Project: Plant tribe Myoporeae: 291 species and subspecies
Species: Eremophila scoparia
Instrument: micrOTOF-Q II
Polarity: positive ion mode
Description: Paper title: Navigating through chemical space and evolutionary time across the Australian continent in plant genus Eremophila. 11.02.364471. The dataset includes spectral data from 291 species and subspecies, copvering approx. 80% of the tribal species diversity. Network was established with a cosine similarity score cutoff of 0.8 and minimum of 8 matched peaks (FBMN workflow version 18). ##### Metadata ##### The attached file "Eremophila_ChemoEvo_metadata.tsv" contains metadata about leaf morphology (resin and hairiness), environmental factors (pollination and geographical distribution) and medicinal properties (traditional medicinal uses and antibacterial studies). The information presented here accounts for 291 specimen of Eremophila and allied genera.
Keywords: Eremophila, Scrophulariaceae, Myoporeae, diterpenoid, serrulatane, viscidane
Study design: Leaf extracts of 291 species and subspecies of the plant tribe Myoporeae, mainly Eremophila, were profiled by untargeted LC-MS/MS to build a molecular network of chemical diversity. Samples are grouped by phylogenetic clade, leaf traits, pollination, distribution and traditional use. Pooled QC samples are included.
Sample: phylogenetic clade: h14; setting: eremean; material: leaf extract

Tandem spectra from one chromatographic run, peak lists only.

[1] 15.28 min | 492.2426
109.101[21]; 123.117[9]; 205.087[18]; 225.127[25]; 245.080[13]; 245.114[10]; 253.126[9]; 267.173[11]; 295.169[100]; 296.174[26]; 313.175[22]; 337.184[11]; 355.190[45]; 356.190[14]; 373.200[11]; 397.196[9]; 415.211[13]; 433.225[10]

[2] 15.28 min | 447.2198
109.103[17]; 159.082[14]; 183.084[10]; 197.104[16]; 205.083[11]; 211.116[10]; 213.093[12]; 225.081[12]; 225.128[76]; 226.135[11]; 239.110[17]; 253.136[14]; 267.181[21]; 295.169[100]; 296.175[23]; 311.161[31]; 313.175[38]; 371.188[12]

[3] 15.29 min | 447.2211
109.099[18]; 183.080[16]; 197.099[17]; 203.072[11]; 211.110[24]; 225.127[77]; 226.137[15]; 239.105[14]; 253.122[14]; 267.172[28]; 277.161[14]; 295.170[100]; 296.173[24]; 311.158[16]; 313.179[34]; 314.179[18]; 371.187[16]; 387.208[12]

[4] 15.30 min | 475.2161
109.102[24]; 183.082[10]; 203.072[7]; 205.089[10]; 211.111[7]; 225.125[25]; 239.105[12]; 239.140[11]; 245.082[8]; 253.150[8]; 267.135[9]; 267.176[15]; 295.169[100]; 296.175[15]; 313.177[17]; 313.224[8]; 355.187[34]; 356.195[10]

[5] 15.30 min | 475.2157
95.084[7]; 109.102[17]; 191.074[7]; 203.073[11]; 205.089[14]; 225.128[29]; 226.130[7]; 239.114[9]; 245.080[7]; 253.120[9]; 253.157[11]; 267.171[15]; 277.159[8]; 295.170[100]; 296.174[23]; 313.181[29]; 355.191[30]; 356.200[8]

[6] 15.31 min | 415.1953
69.070[12]; 107.086[14]; 109.103[83]; 110.104[15]; 161.097[19]; 187.077[29]; 191.072[51]; 192.073[13]; 203.068[28]; 205.087[56]; 225.126[29]; 239.141[23]; 267.173[16]; 295.170[100]; 296.178[22]; 313.179[23]; 314.185[14]; 355.196[37]

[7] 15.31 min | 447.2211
183.080[11]; 197.098[16]; 203.071[8]; 211.115[11]; 225.127[59]; 226.126[12]; 239.107[13]; 239.152[10]; 241.121[8]; 253.124[15]; 267.174[23]; 295.167[100]; 296.174[24]; 311.160[11]; 313.182[29]; 314.183[10]; 369.206[10]; 371.180[12]

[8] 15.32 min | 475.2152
95.086[7]; 109.101[23]; 123.116[8]; 189.057[7]; 191.068[12]; 203.074[10]; 205.088[14]; 225.128[37]; 239.106[10]; 239.138[9]; 245.079[8]; 253.123[9]; 267.167[14]; 295.168[100]; 296.169[28]; 313.182[19]; 355.193[28]; 356.191[9]

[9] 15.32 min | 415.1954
109.100[74]; 159.080[19]; 187.075[39]; 191.073[60]; 197.093[16]; 203.072[19]; 205.086[57]; 211.108[26]; 225.130[43]; 226.126[17]; 239.103[16]; 239.137[16]; 253.125[18]; 267.168[23]; 295.172[100]; 296.170[29]; 313.179[18]; 355.190[47]

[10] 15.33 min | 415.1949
109.102[63]; 145.066[13]; 159.080[22]; 161.100[17]; 187.078[36]; 189.053[17]; 191.074[39]; 197.097[17]; 203.069[33]; 205.087[45]; 211.117[19]; 225.128[33]; 239.141[23]; 267.174[20]; 295.170[100]; 296.169[33]; 313.176[25]; 355.195[41]

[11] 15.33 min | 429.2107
83.050[20]; 179.083[10]; 183.081[25]; 184.086[10]; 197.096[23]; 199.110[12]; 211.112[24]; 212.116[11]; 225.128[100]; 226.134[15]; 227.106[17]; 239.107[26]; 253.154[15]; 267.176[20]; 277.161[14]; 295.172[52]; 296.172[10]; 313.176[20]

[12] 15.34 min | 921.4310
109.101[13]; 233.083[8]; 245.086[9]; 247.098[8]; 295.166[12]; 313.179[9]; 355.191[100]; 356.189[17]; 415.215[31]; 416.231[8]; 429.224[15]; 430.222[8]; 433.227[22]; 447.236[21]; 448.236[10]; 457.223[7]; 475.239[11]; 476.295[7]
